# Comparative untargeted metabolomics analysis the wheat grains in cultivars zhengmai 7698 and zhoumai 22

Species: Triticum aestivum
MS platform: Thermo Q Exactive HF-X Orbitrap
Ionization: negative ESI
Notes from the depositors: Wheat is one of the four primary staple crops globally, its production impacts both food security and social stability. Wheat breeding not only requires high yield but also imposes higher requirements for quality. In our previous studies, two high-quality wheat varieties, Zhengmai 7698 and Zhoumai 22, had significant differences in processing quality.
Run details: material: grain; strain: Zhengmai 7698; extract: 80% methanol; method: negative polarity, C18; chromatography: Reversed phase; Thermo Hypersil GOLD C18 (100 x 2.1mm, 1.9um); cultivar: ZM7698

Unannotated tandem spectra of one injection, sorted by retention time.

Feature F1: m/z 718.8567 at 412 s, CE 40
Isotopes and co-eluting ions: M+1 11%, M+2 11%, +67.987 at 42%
436.9462 : 308 | 403.7058 : 344 | 310.3307 : 290 | 300.9746 : 1000 | 64.0571 : 300

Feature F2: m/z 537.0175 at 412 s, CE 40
517.0086 : 244 | 497.0037 : 156 | 457.0020 : 74 | 436.9894 : 99 | 393.0032 : 123 |
372.9951 : 124 | 352.9850 : 97 | 301.0039 : 281 | 300.9604 : 139 | 295.2038 : 75 |
214.0910 : 1000 | 214.0659 : 222 | 112.9855 : 217 | 73.8753 : 77

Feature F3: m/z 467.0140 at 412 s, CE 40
446.9911 : 959 | 427.0003 : 1000 | 406.9905 : 887 | 386.9951 : 831 | 380.9916 : 248 |
366.9861 : 246 | 340.9883 : 499 | 338.9902 : 272 | 326.9923 : 269 | 302.9880 : 259 |
301.0117 : 333 | 300.9713 : 384 | 262.9977 : 230 | 96.9598 : 722

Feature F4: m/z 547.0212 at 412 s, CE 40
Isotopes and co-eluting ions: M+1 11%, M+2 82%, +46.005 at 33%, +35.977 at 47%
547.0154 : 1000 | 527.0097 : 439 | 507.0085 : 321 | 460.3683 : 214 | 447.0097 : 273 |
300.9972 : 725 | 287.9429 : 238 | 283.0092 : 263 | 275.0669 : 238 | 140.0717 : 235 |
138.9288 : 218

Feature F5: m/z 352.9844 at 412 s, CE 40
332.9863 : 281 | 312.9963 : 112 | 304.9880 : 80 | 292.9889 : 122 | 285.2106 : 66 |
285.1262 : 594 | 266.9861 : 292 | 264.9887 : 144 | 254.9890 : 57 | 216.9896 : 126 |
216.9467 : 79 | 148.9563 : 169 | 120.9621 : 73 | 78.9579 : 1000

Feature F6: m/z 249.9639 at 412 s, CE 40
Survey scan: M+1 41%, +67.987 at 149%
229.9928 : 110 | 206.1642 : 120 | 205.1613 : 133 | 154.9697 : 54 | 113.9880 : 920 |
112.9846 : 1000

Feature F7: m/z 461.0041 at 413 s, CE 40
461.0081 : 992 | 441.0046 : 359 | 421.0030 : 212 | 400.9951 : 271 | 380.9886 : 180 |
373.0003 : 111 | 360.9990 : 105 | 352.9854 : 104 | 314.9899 : 137 | 312.9922 : 90 |
301.0107 : 177 | 300.9688 : 119 | 214.2267 : 1000 | 164.9970 : 76

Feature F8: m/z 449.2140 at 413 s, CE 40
429.0042 : 520 | 408.9902 : 433 | 388.9947 : 414 | 381.2262 : 973 | 368.9912 : 275 |
348.9961 : 185 | 340.9906 : 251 | 322.9959 : 151 | 313.2385 : 998 | 302.9889 : 160 |
300.9737 : 157 | 213.8803 : 1000 | 213.8548 : 164 | 112.9846 : 950

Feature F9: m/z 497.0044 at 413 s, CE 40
497.0026 : 662 | 477.0071 : 347 | 457.0005 : 273 | 436.9980 : 211 | 388.9907 : 107 |
340.9908 : 109 | 302.9888 : 131 | 300.9846 : 252 | 290.9893 : 115 | 266.0761 : 114 |
224.9986 : 104 | 215.9856 : 1000 | 157.0112 : 185 | 89.0239 : 121

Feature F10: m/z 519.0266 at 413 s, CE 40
510.2065 : 298 | 499.0048 : 703 | 479.0045 : 514 | 458.9986 : 651 | 438.9897 : 421 |
350.9913 : 293 | 323.2919 : 318 | 314.9889 : 490 | 301.0103 : 718 | 300.9688 : 733 |
178.9640 : 503 | 178.9485 : 333 | 150.9544 : 359 | 110.9756 : 1000

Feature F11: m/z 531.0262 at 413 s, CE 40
511.0128 : 663 | 491.0059 : 1000 | 471.0014 : 666 | 450.9955 : 462 | 432.5249 : 368 |
404.9842 : 393 | 326.9923 : 507 | 305.7554 : 335 | 300.9846 : 778 | 282.3017 : 327 |
281.7664 : 329 | 190.9301 : 734 | 146.9397 : 612

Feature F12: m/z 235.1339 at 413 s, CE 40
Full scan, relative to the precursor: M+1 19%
235.1337 : 1000 | 220.1113 : 20 | 214.9932 : 212 | 207.1383 : 221 | 195.0062 : 35 |
194.9893 : 138 | 192.0812 : 35 | 166.9917 : 105 | 166.9255 : 64 | 138.9295 : 37 |
128.9962 : 50 | 116.9957 : 36 | 112.9854 : 20 | 79.9567 : 29

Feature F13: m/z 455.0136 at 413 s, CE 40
455.0099 : 1000 | 434.9966 : 442 | 414.9973 : 382 | 394.9955 : 263 | 387.2579 : 122 |
374.9962 : 363 | 354.9912 : 236 | 328.9846 : 143 | 326.9922 : 295 | 301.0157 : 225 |
300.9719 : 305 | 290.9891 : 174 | 114.9903 : 153 | 112.9860 : 332

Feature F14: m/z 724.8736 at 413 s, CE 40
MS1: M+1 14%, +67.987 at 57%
712.4154 : 651 | 641.9929 : 625 | 497.0755 : 601 | 301.0117 : 1000 | 300.9716 : 971 |
142.0149 : 480 | 109.0262 : 513

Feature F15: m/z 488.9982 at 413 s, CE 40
469.0056 : 1000 | 449.0020 : 636 | 428.9910 : 578 | 408.9958 : 704 | 388.9910 : 260 |
314.9921 : 254 | 302.9918 : 321 | 300.9991 : 903 | 284.9998 : 244 | 284.9360 : 685 |
264.9909 : 328 | 216.9464 : 334 | 148.9559 : 934 | 120.9619 : 321

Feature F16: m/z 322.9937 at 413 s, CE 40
302.9925 : 1000 | 301.0046 : 253 | 291.2010 : 167 | 283.0079 : 272 | 282.9850 : 483 |
262.9926 : 327 | 254.9897 : 301 | 242.9897 : 168 | 235.0018 : 192 | 216.9894 : 515 |
214.9947 : 167 | 186.9996 : 118 | 116.9958 : 212 | 92.9952 : 132

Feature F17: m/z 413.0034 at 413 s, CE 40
412.9985 : 1000 | 392.9934 : 347 | 372.9989 : 449 | 369.1790 : 141 | 352.9908 : 441 |
332.9993 : 151 | 324.9935 : 119 | 312.9942 : 155 | 306.9852 : 177 | 278.9888 : 143 |
276.9926 : 111 | 266.9881 : 112 | 216.9153 : 293 | 216.8887 : 162

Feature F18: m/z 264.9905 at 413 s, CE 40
264.9883 : 1000 | 244.9873 : 383 | 224.9995 : 72 | 221.1554 : 146 | 216.9888 : 392 |
216.8970 : 72 | 214.9944 : 34 | 204.9925 : 36 | 197.0035 : 38 | 178.9919 : 202 |
176.9975 : 55 | 128.9959 : 33 | 112.9855 : 68 | 96.9590 : 753

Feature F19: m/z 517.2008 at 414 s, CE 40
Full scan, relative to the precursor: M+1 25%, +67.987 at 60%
497.0117 : 57 | 477.0074 : 106 | 437.0002 : 51 | 416.9901 : 40 | 388.9881 : 38 |
381.2262 : 796 | 313.2388 : 783 | 301.0087 : 58 | 300.9739 : 64 | 295.2296 : 56 |
244.9501 : 49 | 215.0224 : 375 | 180.9744 : 95 | 112.9846 : 1000

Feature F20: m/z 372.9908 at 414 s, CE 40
357.0139 : 1000 | 352.9936 : 925 | 332.9870 : 777 | 312.9969 : 375 | 304.9143 : 548 |
292.9898 : 269 | 286.9967 : 294 | 266.9861 : 974 | 264.9880 : 393 | 225.0074 : 478 |
216.9889 : 389 | 208.9786 : 295 | 174.9553 : 605 | 146.9599 : 408

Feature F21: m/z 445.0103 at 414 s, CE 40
445.0052 : 1000 | 425.0026 : 400 | 405.0015 : 324 | 384.9976 : 291 | 376.9893 : 138 |
364.9943 : 318 | 300.9983 : 260 | 290.9914 : 150 | 240.9331 : 213 | 215.1898 : 510 |
215.1635 : 273 | 112.9859 : 224 | 110.9756 : 112 | 104.9529 : 316

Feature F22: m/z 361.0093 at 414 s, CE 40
340.9927 : 1000 | 320.9973 : 720 | 300.9963 : 944 | 293.1805 : 162 | 290.9888 : 189 |
280.9884 : 314 | 272.9999 : 299 | 254.9896 : 296 | 252.9884 : 564 | 216.8902 : 454 |
204.9914 : 185 | 157.0113 : 640 | 112.9853 : 154 | 89.0233 : 589

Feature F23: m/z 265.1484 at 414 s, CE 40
265.1478 : 1000 | 244.9826 : 330 | 225.0006 : 57 | 221.1542 : 113 | 216.9889 : 326 |
214.9943 : 33 | 213.8273 : 100 | 213.8009 : 198 | 204.9927 : 24 | 197.0037 : 40 |
178.9917 : 155 | 128.9958 : 37 | 112.9859 : 68 | 96.9590 : 706

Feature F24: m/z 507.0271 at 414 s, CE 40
487.0107 : 319 | 466.9981 : 318 | 462.5016 : 139 | 446.9985 : 189 | 438.9926 : 132 |
386.9940 : 145 | 330.9854 : 142 | 301.0062 : 255 | 284.9748 : 931 | 268.9456 : 146 |
215.1573 : 1000 | 215.1322 : 296 | 166.9247 : 198 | 102.9561 : 221

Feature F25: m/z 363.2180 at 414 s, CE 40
363.2180 : 1000 | 342.9887 : 272 | 322.9901 : 301 | 314.9832 : 123 | 302.9829 : 324 |
282.9999 : 96 | 228.9895 : 66 | 226.9659 : 238 | 215.1619 : 79 | 215.1226 : 109 |
172.0374 : 81 | 158.9776 : 671 | 130.9826 : 309 | 114.9876 : 117

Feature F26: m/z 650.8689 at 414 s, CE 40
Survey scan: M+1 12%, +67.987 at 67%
314.2448 : 617 | 313.2438 : 763 | 300.9828 : 1000 | 174.9573 : 465

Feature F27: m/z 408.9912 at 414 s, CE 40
388.9956 : 824 | 368.9881 : 807 | 349.0015 : 381 | 342.9893 : 137 | 340.9817 : 536 |
328.9877 : 183 | 320.9986 : 241 | 302.9904 : 360 | 290.9894 : 167 | 280.9860 : 133 |
252.9931 : 304 | 216.2090 : 1000 | 152.9957 : 140 | 92.9954 : 154

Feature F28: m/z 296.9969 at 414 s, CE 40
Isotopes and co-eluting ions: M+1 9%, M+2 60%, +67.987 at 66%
276.9889 : 1000 | 264.9893 : 185 | 256.9879 : 905 | 248.9957 : 399 | 229.1832 : 139 |
228.9884 : 859 | 228.9657 : 147 | 209.0040 : 108 | 190.9948 : 168 | 178.9938 : 121 |
160.9775 : 257 | 149.0092 : 314 | 132.9812 : 114 | 92.9277 : 101

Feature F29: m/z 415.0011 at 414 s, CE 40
414.9967 : 1000 | 394.9943 : 403 | 374.9983 : 369 | 354.9920 : 236 | 346.9992 : 142 |
328.9825 : 276 | 326.9850 : 252 | 314.9908 : 158 | 306.9830 : 94 | 300.9774 : 196 |
290.9884 : 133 | 240.9903 : 104 | 228.9915 : 130 | 214.2456 : 906

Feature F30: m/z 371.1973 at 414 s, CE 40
371.2016 : 1000 | 350.9956 : 406 | 330.9895 : 217 | 313.2385 : 410 | 311.0021 : 120 |
304.9882 : 254 | 302.9914 : 259 | 300.9818 : 132 | 254.9893 : 88 | 223.0280 : 749 |
213.9079 : 582 | 166.9260 : 139 | 149.0087 : 350 | 89.0425 : 139

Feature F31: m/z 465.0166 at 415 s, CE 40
444.9995 : 294 | 425.0017 : 230 | 404.9901 : 188 | 397.1951 : 139 | 384.9984 : 236 |
376.9860 : 128 | 364.9933 : 137 | 358.9998 : 89 | 336.9969 : 78 | 301.0016 : 298 |
288.9938 : 110 | 276.9921 : 79 | 213.8664 : 1000 | 96.9589 : 790

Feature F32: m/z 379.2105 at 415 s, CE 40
379.2103 : 70 | 359.0013 : 68 | 338.9941 : 67 | 333.2047 : 35 | 318.9875 : 60 |
311.2231 : 120 | 290.9857 : 64 | 247.1316 : 68 | 242.9435 : 269 | 174.9554 : 1000 |
174.9312 : 24 | 160.9763 : 23 | 146.9603 : 471 | 118.9652 : 46

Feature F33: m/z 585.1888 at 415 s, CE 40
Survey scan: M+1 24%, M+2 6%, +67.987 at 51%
565.0092 : 35 | 525.0049 : 41 | 449.2129 : 45 | 381.2264 : 396 | 313.2384 : 382 |
300.9904 : 115 | 248.9639 : 84 | 217.1326 : 31 | 214.9920 : 71 | 214.9653 : 316 |
210.8368 : 36 | 180.9721 : 144 | 174.9564 : 61 | 112.9846 : 1000

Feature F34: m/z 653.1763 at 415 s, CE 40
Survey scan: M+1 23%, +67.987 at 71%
467.0265 : 70 | 349.2516 : 86 | 300.9976 : 369 | 213.7965 : 1000 | 213.7703 : 310 |
120.0717 : 77 | 112.9854 : 217

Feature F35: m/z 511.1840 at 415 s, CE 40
491.0154 : 311 | 471.0029 : 255 | 451.0025 : 240 | 443.2002 : 224 | 410.9979 : 179 |
397.1901 : 1000 | 351.1911 : 253 | 301.0107 : 184 | 238.9315 : 420 | 214.8344 : 968 |
174.9553 : 587 | 146.9619 : 325 | 112.9846 : 443 | 102.9556 : 880

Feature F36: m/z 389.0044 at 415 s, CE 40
368.9914 : 1000 | 348.9981 : 783 | 340.9886 : 461 | 328.9927 : 684 | 320.9977 : 259 |
308.9989 : 270 | 302.9885 : 279 | 300.9881 : 657 | 288.9915 : 247 | 252.9907 : 367 |
232.9869 : 241 | 214.7499 : 803 | 204.9915 : 233 | 174.9566 : 205

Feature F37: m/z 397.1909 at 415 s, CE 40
397.1902 : 1000 | 395.1806 : 92 | 376.9939 : 323 | 356.9875 : 329 | 351.1854 : 481 |
349.1695 : 269 | 336.9987 : 113 | 328.9901 : 112 | 316.9903 : 93 | 309.0002 : 84 |
290.9857 : 268 | 288.9935 : 112 | 240.9895 : 139 | 216.2595 : 229

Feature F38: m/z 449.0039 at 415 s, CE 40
449.0081 : 453 | 428.9900 : 192 | 408.9898 : 180 | 388.9971 : 132 | 381.2258 : 964 |
368.9852 : 83 | 348.9948 : 76 | 340.9866 : 74 | 313.2385 : 1000 | 302.9904 : 77 |
295.2318 : 67 | 219.1824 : 169 | 174.9567 : 57 | 112.9845 : 949

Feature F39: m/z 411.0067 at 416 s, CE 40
411.0027 : 1000 | 390.9995 : 540 | 370.9990 : 469 | 350.9941 : 588 | 343.2517 : 87 |
342.9853 : 99 | 330.9898 : 330 | 322.9969 : 127 | 314.9889 : 119 | 310.9977 : 90 |
304.9889 : 226 | 302.9923 : 286 | 300.9856 : 160 | 264.9940 : 159

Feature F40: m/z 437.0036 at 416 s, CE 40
437.0068 : 1000 | 416.9998 : 488 | 396.9977 : 365 | 376.9949 : 406 | 356.9890 : 263 |
336.9970 : 230 | 300.9938 : 312 | 290.9915 : 222 | 252.9925 : 148 | 242.9459 : 116 |
232.9146 : 148 | 174.9573 : 184 | 164.9280 : 250 | 146.9604 : 156

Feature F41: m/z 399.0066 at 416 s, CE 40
378.9957 : 983 | 358.9927 : 825 | 338.9949 : 1000 | 330.9857 : 259 | 328.9894 : 184 |
318.9878 : 585 | 309.9894 : 225 | 300.9806 : 372 | 290.9912 : 608 | 264.9919 : 234 |
262.9973 : 249 | 252.9931 : 279 | 228.9921 : 226 | 92.9953 : 181

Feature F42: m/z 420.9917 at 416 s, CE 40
400.9975 : 396 | 380.9956 : 278 | 360.9996 : 281 | 352.9886 : 211 | 340.9972 : 239 |
314.9906 : 202 | 300.9951 : 461 | 284.9355 : 313 | 264.9915 : 183 | 216.9454 : 184 |
214.1081 : 1000 | 214.0829 : 187 | 148.9563 : 537 | 120.9615 : 132

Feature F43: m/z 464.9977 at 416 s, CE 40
445.0027 : 353 | 424.9969 : 303 | 404.9980 : 250 | 397.1986 : 120 | 384.9976 : 132 |
376.9887 : 148 | 364.9936 : 168 | 326.9907 : 109 | 301.0141 : 155 | 300.9786 : 225 |
290.9890 : 152 | 252.9916 : 130 | 96.9589 : 1000 | 96.9524 : 166

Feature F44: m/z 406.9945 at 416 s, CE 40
387.0002 : 1000 | 366.9933 : 930 | 358.9973 : 178 | 346.9904 : 687 | 340.9881 : 201 |
339.2600 : 256 | 338.9928 : 308 | 326.9936 : 505 | 318.9850 : 291 | 307.0038 : 273 |
300.9978 : 398 | 290.9909 : 445 | 286.9954 : 171 | 252.9901 : 221

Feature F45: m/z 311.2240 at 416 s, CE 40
301.0072 : 212 | 294.2165 : 833 | 226.1552 : 261 | 225.1544 : 119 | 212.1406 : 168 |
202.1180 : 126 | 198.1248 : 128 | 184.1444 : 168 | 175.9591 : 1000 | 174.9557 : 679 |
172.1071 : 226 | 171.1042 : 186 | 147.9653 : 334 | 146.9603 : 667

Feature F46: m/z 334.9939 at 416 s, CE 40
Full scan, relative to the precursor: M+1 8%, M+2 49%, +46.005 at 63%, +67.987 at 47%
333.2104 : 214 | 314.9933 : 1000 | 301.0121 : 114 | 300.9717 : 124 | 294.9864 : 527 |
274.9989 : 257 | 266.9904 : 591 | 264.9908 : 99 | 247.0017 : 153 | 244.9868 : 108 |
228.9883 : 397 | 226.9933 : 144 | 216.9921 : 135 | 215.0399 : 633

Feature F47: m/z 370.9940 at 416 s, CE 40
370.9971 : 664 | 350.9951 : 363 | 330.9894 : 246 | 313.2423 : 171 | 304.9823 : 259 |
302.9852 : 298 | 290.9893 : 86 | 283.0031 : 84 | 227.1674 : 119 | 223.0280 : 1000 |
215.7586 : 105 | 166.9254 : 138 | 149.0088 : 445 | 89.0418 : 187

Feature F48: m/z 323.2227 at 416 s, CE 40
323.2229 : 1000 | 305.2128 : 317 | 302.9918 : 970 | 301.0083 : 318 | 300.9669 : 168 |
291.1967 : 581 | 283.0101 : 286 | 282.9843 : 301 | 262.9973 : 282 | 254.9898 : 320 |
235.0004 : 149 | 216.9893 : 444 | 214.9932 : 143 | 116.9958 : 175

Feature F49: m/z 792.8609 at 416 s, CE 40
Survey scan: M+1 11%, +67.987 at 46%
655.2388 : 103 | 312.6863 : 96 | 301.0072 : 214 | 300.9702 : 194 | 215.1723 : 208 |
215.1459 : 1000 | 98.9130 : 85

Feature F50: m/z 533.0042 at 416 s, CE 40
533.0104 : 699 | 513.0165 : 387 | 493.0102 : 244 | 472.9947 : 190 | 465.3127 : 297 |
452.9938 : 213 | 301.0092 : 387 | 300.9669 : 257 | 278.9604 : 137 | 233.1131 : 134 |
214.1785 : 1000 | 214.1522 : 953 | 159.0809 : 155 | 66.9159 : 128

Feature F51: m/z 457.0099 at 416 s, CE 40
457.0072 : 1000 | 437.0029 : 431 | 416.9935 : 440 | 396.9978 : 233 | 376.9950 : 348 |
356.9984 : 240 | 352.9916 : 133 | 343.1062 : 131 | 302.9893 : 171 | 300.9735 : 159 |
214.1707 : 571 | 214.1309 : 408 | 214.0974 : 151 | 174.9568 : 157

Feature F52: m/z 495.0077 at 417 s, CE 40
495.0103 : 718 | 475.0163 : 282 | 455.0039 : 129 | 434.9892 : 245 | 414.9876 : 139 |
300.9984 : 410 | 290.9899 : 128 | 290.9530 : 217 | 222.9633 : 234 | 213.9168 : 447 |
213.8903 : 1000 | 154.9745 : 134 | 112.9846 : 456 | 86.9856 : 113

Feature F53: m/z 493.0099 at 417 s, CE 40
493.0078 : 1000 | 473.0045 : 474 | 453.0024 : 399 | 432.9995 : 305 | 412.9913 : 278 |
392.9859 : 279 | 372.9964 : 160 | 364.9875 : 174 | 326.9927 : 150 | 314.9966 : 131 |
300.9979 : 346 | 216.0381 : 626 | 216.0116 : 495 | 112.9853 : 155

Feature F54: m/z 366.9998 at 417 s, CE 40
366.9958 : 1000 | 346.9915 : 455 | 326.9944 : 357 | 321.3192 : 104 | 306.9883 : 358 |
300.9990 : 262 | 299.0299 : 92 | 298.9937 : 115 | 286.9974 : 142 | 278.9912 : 183 |
276.9930 : 96 | 258.9992 : 114 | 240.9922 : 141 | 213.8372 : 942

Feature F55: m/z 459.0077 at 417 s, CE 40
459.0061 : 1000 | 438.9994 : 334 | 418.9955 : 252 | 399.0009 : 293 | 378.9922 : 165 |
371.0018 : 106 | 358.9964 : 190 | 352.9883 : 174 | 350.9894 : 190 | 338.9889 : 145 |
302.9882 : 156 | 300.9839 : 394 | 213.8650 : 639 | 213.8391 : 875

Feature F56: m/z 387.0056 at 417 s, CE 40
387.0004 : 947 | 366.9942 : 493 | 346.9916 : 335 | 338.9907 : 122 | 326.9942 : 368 |
318.9858 : 125 | 306.9833 : 110 | 300.9778 : 195 | 290.9899 : 106 | 278.9884 : 124 |
240.9909 : 100 | 213.8486 : 1000 | 114.9899 : 167 | 112.9846 : 361

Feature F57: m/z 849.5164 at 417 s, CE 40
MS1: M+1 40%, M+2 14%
487.5839 : 593 | 325.9616 : 591 | 300.9877 : 1000 | 86.8653 : 544 | 78.9584 : 868

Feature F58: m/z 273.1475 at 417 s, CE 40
273.1477 : 1000 | 252.9936 : 266 | 233.0060 : 101 | 232.9868 : 139 | 222.9995 : 47 |
212.9984 : 50 | 205.1593 : 167 | 205.0106 : 44 | 204.9915 : 53 | 203.1461 : 36 |
185.0038 : 37 | 166.9936 : 72 | 116.9960 : 83 | 69.0340 : 47

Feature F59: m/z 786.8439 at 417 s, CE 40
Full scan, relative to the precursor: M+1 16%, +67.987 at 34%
300.9769 : 293 | 213.7159 : 342 | 213.6896 : 1000 | 123.5578 : 73 | 115.8020 : 91 |
73.3078 : 66 | 62.4444 : 87 | 62.4414 : 123 | 60.1206 : 66 | 58.9851 : 72

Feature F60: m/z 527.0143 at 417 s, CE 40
507.0038 : 465 | 487.0080 : 878 | 466.9956 : 528 | 447.0082 : 576 | 342.9880 : 492 |
342.7975 : 535 | 306.1920 : 481 | 301.0041 : 1000 | 300.9695 : 805 | 227.0243 : 514 |
133.0599 : 457 | 67.9133 : 418

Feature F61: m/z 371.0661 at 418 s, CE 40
350.9955 : 381 | 330.9897 : 255 | 322.9968 : 96 | 313.2431 : 167 | 304.9827 : 217 |
302.9907 : 309 | 290.9930 : 122 | 227.1670 : 115 | 223.0279 : 1000 | 214.1146 : 265 |
214.0883 : 370 | 166.9257 : 132 | 149.0087 : 487 | 89.0418 : 196

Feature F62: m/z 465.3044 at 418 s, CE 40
465.3039 : 1000 | 445.0028 : 200 | 424.9991 : 202 | 404.9941 : 162 | 385.0034 : 68 |
376.9906 : 75 | 364.9936 : 126 | 338.9897 : 67 | 318.9848 : 75 | 301.0100 : 74 |
240.9912 : 56 | 214.1001 : 258 | 214.0610 : 137 | 96.9589 : 669

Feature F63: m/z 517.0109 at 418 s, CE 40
517.0134 : 710 | 497.0106 : 241 | 476.9982 : 280 | 436.9904 : 165 | 416.9824 : 204 |
413.0070 : 181 | 381.2239 : 837 | 313.2392 : 829 | 301.0194 : 252 | 300.9815 : 549 |
242.9476 : 200 | 174.9569 : 339 | 112.9846 : 1000 | 95.9079 : 134

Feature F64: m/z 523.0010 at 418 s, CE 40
503.0016 : 665 | 482.9973 : 229 | 462.9976 : 455 | 442.9938 : 261 | 301.0076 : 776 |
250.9675 : 225 | 248.9630 : 237 | 218.8256 : 224 | 145.8110 : 210 | 112.9847 : 1000

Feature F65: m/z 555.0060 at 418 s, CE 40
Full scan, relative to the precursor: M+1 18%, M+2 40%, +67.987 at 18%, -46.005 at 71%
555.0137 : 132 | 535.0068 : 70 | 495.0106 : 73 | 454.9981 : 71 | 340.9909 : 80 |
300.9738 : 150 | 228.9904 : 59 | 214.2487 : 1000 | 177.1498 : 61 | 149.0435 : 64 |
85.0249 : 57

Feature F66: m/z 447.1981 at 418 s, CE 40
427.0005 : 58 | 406.9926 : 36 | 386.9987 : 30 | 379.2090 : 47 | 310.9309 : 73 |
290.9913 : 28 | 242.9434 : 443 | 225.0076 : 50 | 174.9554 : 1000 | 152.9949 : 85 |
146.9603 : 471 | 118.9665 : 37 | 112.9844 : 62 | 78.9587 : 39

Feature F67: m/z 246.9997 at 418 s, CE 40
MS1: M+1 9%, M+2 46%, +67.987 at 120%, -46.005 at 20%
247.0006 : 1000 | 226.9930 : 508 | 214.8953 : 306 | 206.9875 : 233 | 198.9988 : 231 |
183.0120 : 52 | 180.9887 : 48 | 178.9917 : 357 | 178.9475 : 208 | 176.9972 : 58 |
150.9532 : 130 | 140.9954 : 112 | 130.9919 : 90 | 110.9744 : 224

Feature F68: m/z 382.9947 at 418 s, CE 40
382.9984 : 1000 | 362.9975 : 398 | 342.9909 : 318 | 322.9981 : 269 | 315.2457 : 369 |
314.9922 : 259 | 314.2418 : 625 | 302.9915 : 245 | 266.9877 : 156 | 214.8929 : 372 |
178.9637 : 415 | 178.9479 : 334 | 150.9544 : 137 | 110.9747 : 684

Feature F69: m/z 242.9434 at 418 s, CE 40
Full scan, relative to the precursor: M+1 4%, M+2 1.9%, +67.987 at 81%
223.0021 : 13 | 215.9519 : 31 | 202.9916 : 15 | 194.9859 : 12 | 174.9553 : 1000 |
160.9762 : 31 | 146.9601 : 714 | 118.9651 : 151

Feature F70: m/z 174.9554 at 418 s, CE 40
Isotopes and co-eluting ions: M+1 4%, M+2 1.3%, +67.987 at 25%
174.9554 : 164 | 160.9760 : 41 | 146.9892 : 10 | 146.9602 : 1000 | 132.9804 : 12 |
118.9651 : 323 | 102.9701 : 11

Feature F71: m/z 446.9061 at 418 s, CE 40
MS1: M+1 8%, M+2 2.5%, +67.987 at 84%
426.9900 : 52 | 406.9975 : 39 | 387.0009 : 30 | 379.2152 : 29 | 310.9309 : 66 |
300.9792 : 32 | 242.9433 : 459 | 214.0412 : 176 | 174.9553 : 1000 | 152.9947 : 57 |
146.9602 : 472 | 118.9662 : 39 | 112.9856 : 41 | 78.9583 : 31

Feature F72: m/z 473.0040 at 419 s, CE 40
473.0004 : 1000 | 453.0014 : 400 | 432.9990 : 430 | 412.9931 : 301 | 392.9885 : 158 |
364.9898 : 208 | 352.9944 : 134 | 330.2698 : 104 | 326.9898 : 143 | 301.0085 : 176 |
300.9695 : 144 | 276.9934 : 105 | 174.0510 : 104 | 109.0663 : 124

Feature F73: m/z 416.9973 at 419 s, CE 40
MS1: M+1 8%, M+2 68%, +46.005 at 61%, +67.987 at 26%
417.0008 : 1000 | 396.9923 : 462 | 376.9954 : 575 | 356.9937 : 410 | 348.9966 : 114 |
336.9956 : 149 | 328.9869 : 141 | 326.9891 : 129 | 316.9896 : 126 | 300.9991 : 216 |
290.9910 : 273 | 288.9913 : 150 | 240.9910 : 138 | 217.2560 : 588

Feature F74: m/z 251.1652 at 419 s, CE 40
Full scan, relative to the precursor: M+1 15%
251.1654 : 1000 | 233.1575 : 130 | 231.0084 : 128 | 230.9893 : 106 | 223.1698 : 150 |
211.0014 : 117 | 210.9819 : 67 | 202.9926 : 143 | 195.1404 : 87 | 190.9940 : 96 |
182.9884 : 82 | 116.9959 : 79 | 114.9891 : 228 | 112.9847 : 210

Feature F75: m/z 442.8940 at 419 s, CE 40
423.0002 : 282 | 402.9973 : 334 | 397.1965 : 266 | 383.0000 : 206 | 362.9923 : 218 |
342.9884 : 232 | 314.9910 : 130 | 300.9813 : 284 | 300.7085 : 95 | 238.9309 : 457 |
214.7704 : 781 | 170.9460 : 195 | 112.9856 : 264 | 102.9557 : 1000

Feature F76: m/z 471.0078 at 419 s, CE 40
471.0099 : 1000 | 451.0040 : 412 | 431.0043 : 240 | 410.9976 : 235 | 402.9830 : 159 |
390.9962 : 479 | 383.0077 : 163 | 370.9956 : 188 | 363.1808 : 142 | 350.9921 : 257 |
314.9901 : 155 | 300.9935 : 266 | 219.7968 : 517 | 212.9253 : 141

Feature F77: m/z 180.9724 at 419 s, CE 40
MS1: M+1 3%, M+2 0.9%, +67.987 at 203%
166.0267 : 19 | 163.0623 : 11 | 161.0035 : 14 | 151.0042 : 15 | 136.9834 : 10 |
132.9913 : 10 | 112.9845 : 1000 | 101.0232 : 38 | 92.9197 : 14 | 89.0233 : 32 |
86.9861 : 11 | 71.0126 : 33 | 68.9952 : 15 | 59.0126 : 27

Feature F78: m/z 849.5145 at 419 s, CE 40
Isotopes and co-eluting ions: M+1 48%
689.4584 : 222 | 471.7101 : 246 | 424.0928 : 216 | 300.9813 : 315 | 217.1158 : 564 |
217.0888 : 1000 | 213.9134 : 198 | 139.1298 : 197 | 133.0351 : 172

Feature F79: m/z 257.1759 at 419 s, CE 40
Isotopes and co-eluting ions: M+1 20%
257.1760 : 1000 | 239.1654 : 502 | 236.9980 : 125 | 228.9924 : 93 | 216.9886 : 153 |
208.9850 : 31 | 195.1748 : 379 | 188.9976 : 53 | 180.9922 : 29 | 176.9964 : 29 |
170.9886 : 38 | 161.0034 : 34 | 140.9961 : 55 | 92.9952 : 54

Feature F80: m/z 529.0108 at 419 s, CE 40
529.0170 : 1000 | 509.0135 : 523 | 361.0004 : 344 | 300.9904 : 649 | 234.9123 : 309 |
217.0973 : 302 | 213.7695 : 266 | 168.9874 : 292 | 59.0132 : 249 | 52.0817 : 252

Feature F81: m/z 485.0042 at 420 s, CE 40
465.0083 : 540 | 444.9910 : 704 | 424.9926 : 878 | 404.9895 : 593 | 376.9846 : 356 |
358.9934 : 336 | 300.9906 : 1000 | 290.9878 : 369 | 112.9852 : 354

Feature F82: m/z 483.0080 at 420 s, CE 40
483.0123 : 404 | 463.0018 : 213 | 442.9951 : 126 | 423.0028 : 117 | 402.9861 : 154 |
382.9954 : 97 | 371.7507 : 63 | 300.9850 : 296 | 279.1616 : 105 | 214.0054 : 1000 |
213.9804 : 141 | 152.9135 : 66 | 73.9290 : 59

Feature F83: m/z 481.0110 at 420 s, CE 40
461.0072 : 269 | 456.7006 : 79 | 440.9997 : 202 | 420.9984 : 121 | 400.9878 : 143 |
314.9907 : 66 | 300.9937 : 315 | 255.2345 : 126 | 214.0142 : 1000 | 131.0181 : 65 |
86.0070 : 63 | 83.0021 : 54

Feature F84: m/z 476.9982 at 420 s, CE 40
457.0047 : 321 | 437.0025 : 187 | 416.9874 : 176 | 409.2642 : 192 | 396.9889 : 170 |
376.9934 : 156 | 357.0009 : 110 | 300.9859 : 475 | 288.9931 : 120 | 214.0390 : 1000 |
214.0130 : 484 | 152.9962 : 107 | 112.9849 : 107 | 78.9583 : 180

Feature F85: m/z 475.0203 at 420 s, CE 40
455.0056 : 810 | 435.0043 : 823 | 414.9951 : 688 | 395.0009 : 504 | 374.9924 : 341 |
366.9846 : 241 | 354.9856 : 325 | 345.0288 : 239 | 326.9917 : 315 | 300.9931 : 1000 |
159.0460 : 224

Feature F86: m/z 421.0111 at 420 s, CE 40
400.9989 : 563 | 380.9869 : 423 | 360.9958 : 317 | 352.9864 : 247 | 340.9883 : 206 |
314.9891 : 245 | 312.9936 : 160 | 300.9896 : 304 | 284.9349 : 368 | 267.9667 : 127 |
266.9888 : 179 | 216.9464 : 296 | 148.9564 : 1000 | 120.9617 : 338

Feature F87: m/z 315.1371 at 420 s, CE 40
300.9930 : 135 | 294.9865 : 271 | 283.1105 : 1000 | 274.9983 : 113 | 266.9856 : 376 |
228.9888 : 141 | 221.1548 : 250 | 216.9915 : 77 | 213.8977 : 461 | 178.9929 : 62 |
178.9646 : 103 | 178.9471 : 155 | 150.9549 : 99 | 110.9747 : 428

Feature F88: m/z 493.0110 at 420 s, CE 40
493.0086 : 1000 | 473.0105 : 395 | 452.9974 : 249 | 433.0029 : 374 | 412.9892 : 154 |
392.9846 : 231 | 356.9902 : 168 | 346.9973 : 146 | 300.9858 : 462 | 296.9985 : 187 |
288.9373 : 130 | 174.9567 : 166 | 152.9965 : 147 | 78.9579 : 656

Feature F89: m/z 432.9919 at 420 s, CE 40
432.9914 : 1000 | 412.9984 : 357 | 392.9882 : 397 | 372.9964 : 239 | 364.9862 : 152 |
352.9950 : 278 | 332.9963 : 141 | 324.9944 : 115 | 300.9900 : 294 | 284.9761 : 164 |
266.9906 : 97 | 256.9883 : 101 | 228.9904 : 109 | 152.9959 : 150

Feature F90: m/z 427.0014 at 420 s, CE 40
426.9996 : 1000 | 406.9970 : 271 | 387.0002 : 308 | 366.9944 : 155 | 340.9871 : 168 |
300.9758 : 172 | 290.9855 : 148 | 290.9517 : 206 | 222.9608 : 383 | 214.7779 : 261 |
214.7519 : 841 | 154.9736 : 137 | 112.9843 : 678 | 86.9855 : 206

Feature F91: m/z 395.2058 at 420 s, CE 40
375.0002 : 503 | 354.9955 : 323 | 334.9930 : 350 | 328.9868 : 115 | 327.2235 : 131 |
326.9925 : 302 | 314.9937 : 219 | 306.9855 : 139 | 301.0017 : 429 | 258.9188 : 118 |
193.0856 : 133 | 190.9278 : 1000 | 146.9375 : 786 | 102.9476 : 807
